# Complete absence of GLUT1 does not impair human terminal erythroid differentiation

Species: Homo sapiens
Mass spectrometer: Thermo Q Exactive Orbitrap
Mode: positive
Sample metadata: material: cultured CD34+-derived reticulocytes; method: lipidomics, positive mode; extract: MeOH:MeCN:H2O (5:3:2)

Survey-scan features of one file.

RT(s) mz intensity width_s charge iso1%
22 332.912 4.6e5 9 - -
22 326.904 3.9e5 11 - -
22 348.886 3.9e5 9 - -
22 379.131 2.7e5 6 - -
22 206.055 1.9e5 9 - -
23 311.185 1.4e6 4 - -
23 333.167 1.0e6 5 - -
23 288.948 9.7e5 14 - -
23 523.314 5.7e5 5 - -
23 349.141 5.5e5 5 - -
23 411.296 5.1e5 9 - -
23 355.149 4.0e5 4 - -
23 184.073 3.5e5 15 - -
23 529.986 2.6e5 10 - -
23 217.143 2.6e5 6 - -
23 507.340 2.4e5 5 - -
23 397.141 2.2e5 14 - -
23 304.922 2.1e5 11 - -
23 237.112 2.1e5 4 - -
23 247.004 1.7e5 36 - -
23 344.059 1.6e5 10 - -
23 329.007 1.6e5 32 - -
24 615.179 2.9e6 4 - -
24 428.037 2.3e5 28 - -
24 267.123 2.0e5 4 - -
24 147.113 1.7e5 21 - -
25 508.003 3.4e5 30 1 11
27 339.154 1.9e6 5 1 19
27 355.128 1.2e6 5 - -
27 266.966 9.6e5 32 - -
27 421.157 3.5e5 5 - -
27 437.131 3.2e5 5 - -
27 371.102 2.7e5 6 - -
27 289.141 2.1e5 8 - -
27 317.172 1.6e5 5 - -
28 188.201 2.9e5 4 - -
29 467.204 1.2e6 4 1 24
29 451.230 4.3e5 4 - -
31 140.105 1.7e5 150 - -
32 247.130 2.8e5 4 - -
33 225.148 1.4e6 5 - -
33 434.780 2.8e5 8 2 45
33 259.169 2.1e5 7 - -
33 451.209 1.6e5 7 - -
36 223.064 1.9e5 7 - -
37 599.390 4.7e5 4 1 36
38 323.159 9.4e6 5 1 18
38 339.133 6.1e6 5 1 18
38 296.222 3.4e6 5 1 18
38 405.162 2.2e6 5 1 21
38 421.136 1.6e6 5 - -
38 355.107 1.1e6 4 - -
38 317.151 1.1e6 5 1 20
38 487.165 8.1e5 5 1 23
38 301.177 7.3e5 5 - -
38 503.139 6.7e5 5 1 21
38 437.110 3.6e5 4 - -
38 167.070 2.9e5 4 - -
38 381.118 2.5e5 4 - -
38 397.092 2.5e5 4 - -
38 569.168 2.3e5 4 - -
38 585.142 2.0e5 4 - -
38 519.113 1.8e5 4 - -
38 443.118 1.6e5 4 - -
42 453.167 1.6e5 6 - -
44 473.265 1.8e5 5 - -
45 195.102 3.4e5 4 - -
45 165.051 3.2e5 78 - -
46 267.122 1.0e7 5 1 15
46 435.214 8.9e6 5 1 24
46 341.196 5.1e6 5 1 19
46 414.285 3.8e6 5 1 24
46 285.133 3.7e6 5 1 16
46 419.240 3.7e6 5 1 26
46 397.258 3.3e6 5 1 25
46 323.185 2.4e6 5 1 19
46 259.169 5.8e5 5 1 19
46 455.311 3.7e5 4 - -
46 379.247 2.6e5 4 - -
49 384.772 2.9e5 17 2 46
49 768.536 2.5e5 16 1 45
55 274.274 3.3e5 5 1 18
57 158.165 5.2e5 56 - -
58 200.237 8.6e5 5 1 13
58 223.064 3.2e5 6 - -
58 234.052 2.4e5 44 - -
59 225.108 2.0e5 85 - -
63 253.264 4.8e5 6 1 16
64 214.253 4.0e6 6 1 14
67 304.299 3.0e7 6 1 23
67 184.082 5.8e5 107 - -
67 223.064 4.6e5 6 - -
67 230.248 4.1e5 6 1 15
67 293.175 3.7e5 6 1 21
67 181.028 3.3e5 89 - -
67 297.082 1.9e5 5 - -
67 170.253 1.6e5 5 - -
67 241.086 1.5e5 103 - -
68 199.999 5.5e5 130 - -
74 378.240 6.8e5 13 1 21
76 528.411 2.3e5 5 - -
77 256.300 2.2e6 4 1 18
77 279.159 8.0e5 7 1 18
77 149.023 8.0e5 7 1 8
77 301.141 5.9e5 5 1 18
77 484.385 2.7e5 5 - -
77 317.115 2.4e5 5 1 18
77 205.086 1.8e5 25 - -
79 440.358 3.0e5 5 - -
79 337.274 1.6e5 4 - -
80 396.332 2.5e5 5 - -
81 244.139 2.9e5 128 - -
83 441.788 1.1e6 4 2 58
83 882.568 6.8e5 4 1 51
83 713.422 3.5e5 4 - -
83 291.254 1.9e5 7 - -
83 391.780 1.7e5 5 - -
84 298.347 1.9e5 7 1 22
85 228.269 2.5e6 5 1 16
87 586.452 4.3e5 5 - -
87 541.352 4.2e5 5 - -
87 200.059 3.5e5 181 - -
88 380.256 5.6e6 9 1 21
88 264.268 1.3e6 9 1 17
88 542.426 5.2e5 5 - -
88 362.245 3.9e5 8 1 23
88 402.238 3.7e5 8 1 21
88 299.258 2.5e5 10 1 22
89 498.400 6.2e5 5 - -
89 544.340 5.8e5 8 - -
89 452.277 1.8e5 5 - -
91 332.331 6.2e6 5 1 24
91 454.374 7.4e5 5 - -
91 223.064 3.8e5 5 - -
91 371.101 2.7e5 5 1 26
91 526.361 2.1e5 10 2 58
92 410.347 6.7e5 5 - -
92 297.082 4.5e5 5 - -
92 339.289 2.1e5 7 - -
92 341.108 1.6e5 5 - -
92 299.062 1.5e5 5 - -
93 242.284 5.5e6 5 1 18
93 227.223 2.6e6 55 1 13
93 361.273 2.5e5 4 - -
94 520.340 1.8e6 4 1 28
94 258.279 1.5e6 7 1 16
94 526.293 3.0e5 7 - -
96 502.293 2.9e6 7 1 28
96 382.271 9.5e5 10 1 19
97 400.342 4.5e6 5 - -
97 281.295 1.7e6 5 - -
97 314.342 2.0e5 4 - -
97 478.293 1.5e5 7 - -
98 528.308 6.1e5 12 1 31
100 618.400 2.4e6 4 - -
100 650.402 2.8e5 4 - -
100 666.434 2.6e5 4 - -
100 267.123 1.5e5 5 - -
101 466.293 6.3e5 4 1 25
101 546.355 4.3e5 5 1 36
101 284.331 4.0e5 5 1 21
101 256.263 3.7e5 7 1 15
101 468.390 1.5e5 10 1 28
102 496.339 2.6e7 5 1 28
102 299.305 2.6e6 5 1 20
102 426.357 2.4e6 5 1 27
102 326.378 2.2e6 5 1 22
102 518.321 1.2e6 5 1 24
102 594.376 1.1e6 4 - -
102 282.279 5.6e5 5 1 19
102 327.337 2.7e5 4 - -
104 813.521 3.0e5 4 1 50
104 414.357 2.9e5 4 1 27
104 678.433 1.9e5 7 1 42
104 680.376 1.7e5 5 - -
105 454.292 3.4e6 5 1 23
105 526.314 2.0e6 4 1 26
105 583.324 1.9e6 4 - -
105 552.329 1.0e6 4 1 31
105 601.334 9.6e5 4 1 30
105 610.335 6.3e5 5 - -
105 341.305 6.1e5 5 1 25
105 538.314 3.3e5 5 - -
105 439.341 2.3e5 4 - -
106 522.355 5.6e6 7 1 29
106 475.297 3.3e6 4 - -
106 533.350 2.1e6 5 - -
106 624.350 1.8e6 4 1 32
106 544.337 2.1e5 7 - -
106 297.169 1.8e5 8 - -
106 622.407 1.7e5 10 - -
108 330.336 5.0e5 5 - -
108 636.423 4.3e5 5 1 33
108 251.047 1.9e5 9 - -
108 256.300 1.8e5 5 - -
108 572.371 1.6e5 5 - -
109 747.478 2.0e6 4 1 47
109 530.324 1.8e6 7 1 30
109 480.308 1.3e6 7 1 28
109 706.451 1.2e6 4 1 45
109 360.362 7.8e5 5 1 27
109 480.345 4.7e5 5 1 29
109 652.382 4.0e5 7 1 32
109 580.361 3.3e5 9 1 32
109 578.345 3.3e5 7 1 36
109 727.380 2.1e5 7 - -
110 482.361 1.3e6 5 - -
110 463.130 4.2e5 4 - -
110 371.101 4.0e5 10 - -
110 297.082 3.4e5 5 - -
110 223.064 2.8e5 5 - -
110 482.405 2.2e5 12 1 27
110 438.379 2.0e5 13 1 24
110 445.120 2.0e5 4 - -
111 690.457 2.2e6 4 1 44
111 510.355 2.2e6 8 1 28
111 650.439 1.5e6 5 1 38
111 731.484 7.5e5 4 1 48
111 655.420 2.1e5 5 - -
111 695.412 1.9e5 5 1 45
111 711.385 1.8e5 4 - -
113 259.169 7.1e5 5 1 19
113 680.449 2.4e5 7 - -
114 508.376 1.2e6 4 1 28
114 606.413 1.8e5 5 - -
115 428.373 2.3e6 4 - -
115 309.326 4.8e5 4 - -
115 564.366 1.7e5 6 1 33
115 562.350 1.6e5 5 - -
117 464.313 1.0e6 4 1 26
117 270.315 5.1e5 6 1 20
117 688.441 4.2e5 5 - -
117 466.330 2.1e5 4 - -
117 540.447 1.5e5 8 1 27
118 286.310 3.9e5 5 - -
119 746.483 1.8e6 4 1 46
119 622.407 5.2e5 4 - -
119 532.339 3.4e5 6 1 40
119 277.176 2.8e5 143 1 15
119 788.511 2.6e5 4 - -
119 608.392 2.6e5 10 - -
119 566.381 2.5e5 5 - -
119 496.420 2.2e5 8 1 21
119 452.394 2.0e5 8 1 24
119 676.454 1.8e5 9 1 34
121 524.370 7.6e7 5 1 30
121 546.352 3.1e6 5 1 30
121 582.423 1.5e6 4 - -
121 655.419 1.3e6 4 1 45
121 259.169 1.0e6 5 1 19
121 562.326 1.0e6 4 1 28
121 184.073 1.9e5 8 - -
121 850.579 1.5e5 9 1 54
122 808.568 3.0e6 5 1 46
122 256.263 1.6e6 9 1 17
122 580.360 1.3e6 5 1 30
122 713.472 3.1e5 5 - -
122 830.551 2.8e5 5 1 37
123 674.461 4.1e7 5 1 44
123 715.488 1.7e7 5 1 46
123 679.417 2.7e6 5 - -
123 695.391 2.6e6 4 - -
123 482.324 2.5e6 4 1 24
123 267.122 1.7e6 5 - -
123 323.185 1.4e6 5 - -
123 354.336 5.7e5 6 1 24
123 658.439 5.6e5 5 - -
123 664.454 4.3e5 5 1 37
123 602.376 3.2e5 6 - -
123 672.446 3.1e5 5 1 42
123 550.386 1.9e5 5 - -
123 379.247 1.5e5 5 - -
124 412.389 1.5e6 6 1 25
124 336.326 3.9e5 6 1 22
124 834.584 3.1e5 21 1 52
124 714.478 2.8e5 9 - -
124 806.553 2.2e5 8 1 54
124 413.325 1.9e5 4 - -
124 731.483 1.8e5 5 1 66
126 371.101 1.2e6 5 1 29
126 554.176 1.1e6 4 1 48
126 678.470 7.5e5 8 1 36
126 430.271 7.1e5 5 1 23
126 358.368 5.6e5 4 - -
126 429.273 4.2e5 4 - -
126 488.324 3.4e5 4 - -
126 519.343 2.4e5 5 1 33
126 223.064 1.9e5 5 - -
126 431.068 1.9e5 8 - -
126 355.070 1.7e5 5 - -
127 510.392 1.2e6 4 - -
127 538.387 4.5e5 8 1 28
127 788.543 4.2e5 9 1 52
127 282.279 3.5e5 5 - -
127 508.376 2.8e5 5 - -
127 792.572 1.6e5 7 - -
127 822.585 1.5e5 5 1 51
130 466.329 1.9e6 4 - -
130 551.386 1.7e5 7 - -
130 692.486 1.7e5 7 - -
131 592.397 2.2e5 7 - -
132 878.611 3.4e5 8 1 50
132 832.568 1.9e5 18 1 52
134 836.600 3.1e6 5 1 50
134 594.413 7.9e5 5 1 33
134 876.595 1.6e5 13 1 50
135 578.382 4.8e5 4 - -
135 552.402 3.1e5 4 - -
135 363.253 2.3e5 8 1 26
135 760.548 1.8e5 8 1 47
136 444.380 4.6e5 5 - -
136 463.378 2.1e5 5 - -
136 228.196 1.6e5 5 - -
138 790.558 3.1e6 7 1 48
138 812.542 2.1e5 10 - -
138 608.428 1.9e5 5 - -
139 284.295 2.0e6 5 1 20
139 628.194 1.2e6 5 1 54
139 669.221 1.0e6 4 - -
139 817.578 6.2e5 8 - -
140 788.543 1.3e6 7 1 50
140 592.433 1.8e5 5 - -
141 401.341 1.4e7 5 1 30
141 367.336 3.4e6 5 1 30
141 385.346 8.8e5 7 1 31
141 381.297 3.8e5 4 - -
141 459.394 3.5e5 6 - -
141 1023.651 2.8e5 4 - -
141 519.343 2.8e5 5 1 35
141 310.310 2.3e5 5 - -
143 622.444 9.9e5 5 1 35
143 860.600 4.1e5 12 1 50
143 804.574 4.0e5 9 1 46
143 814.558 3.2e5 10 1 51
145 492.404 3.9e5 5 1 33
145 399.326 1.8e5 6 - -
147 391.284 3.5e7 5 1 27
147 449.337 8.3e6 6 1 28
147 149.023 7.7e6 4 1 9
147 413.266 4.5e6 5 1 26
147 279.159 3.7e6 6 1 18
147 209.081 3.3e6 5 1 12
147 191.070 3.2e6 5 1 12
147 429.240 1.9e6 5 1 27
147 167.034 1.8e6 5 1 9
147 478.389 1.7e6 6 1 28
147 436.342 9.6e5 5 1 24
147 251.127 5.1e5 6 - -
147 858.584 3.6e5 21 1 48
147 810.527 3.5e5 8 1 55
147 802.557 3.2e5 10 1 26
147 403.358 3.0e5 8 - -
147 261.148 2.9e5 5 - -
147 770.532 2.8e5 6 1 48
147 826.521 2.1e5 5 1 52
147 463.378 2.0e5 5 - -
147 464.372 1.9e5 5 - -
147 758.531 1.9e5 10 1 52
147 521.431 1.9e5 5 - -
147 190.050 1.6e5 4 - -
148 818.589 9.0e6 5 1 50
148 371.315 3.2e6 5 1 23
148 383.330 2.9e6 5 1 28
148 756.552 6.2e5 8 1 41
148 840.572 4.9e5 8 1 58
148 259.190 3.3e5 5 - -
148 606.449 3.1e5 5 - -
148 388.342 2.8e5 4 - -
148 744.552 2.6e5 6 1 53
148 876.641 1.8e5 5 - -
148 885.547 1.7e5 8 1 57
148 409.271 1.7e5 4 - -
148 842.589 1.7e5 17 1 63
148 301.237 1.6e5 4 - -
149 774.563 3.8e6 9 1 48
149 772.547 3.1e6 9 1 45
149 636.459 1.2e6 5 1 39
149 702.213 1.1e6 4 1 65
149 1007.655 1.1e6 5 1 63
149 312.326 6.1e5 5 - -
149 298.310 4.3e5 4 - -
149 966.628 4.0e5 5 1 60
149 368.425 3.3e5 8 1 26
149 429.368 2.4e5 5 - -
150 950.634 1.4e6 5 1 64
150 816.573 1.3e6 8 1 51
150 991.660 9.3e5 5 1 61
150 796.546 4.0e5 9 1 45
150 742.537 2.5e5 8 1 45
150 844.604 2.2e5 12 1 57
150 259.169 2.1e5 5 - -
152 822.563 2.1e5 13 - -
153 948.618 1.7e5 4 1 57
153 754.501 1.7e5 7 - -
154 338.341 7.4e6 5 1 24
154 650.475 2.8e6 5 1 37
154 832.511 1.4e6 4 - -
154 673.527 7.0e5 4 1 43
154 776.575 6.8e5 12 1 48
154 758.568 2.5e5 8 1 42
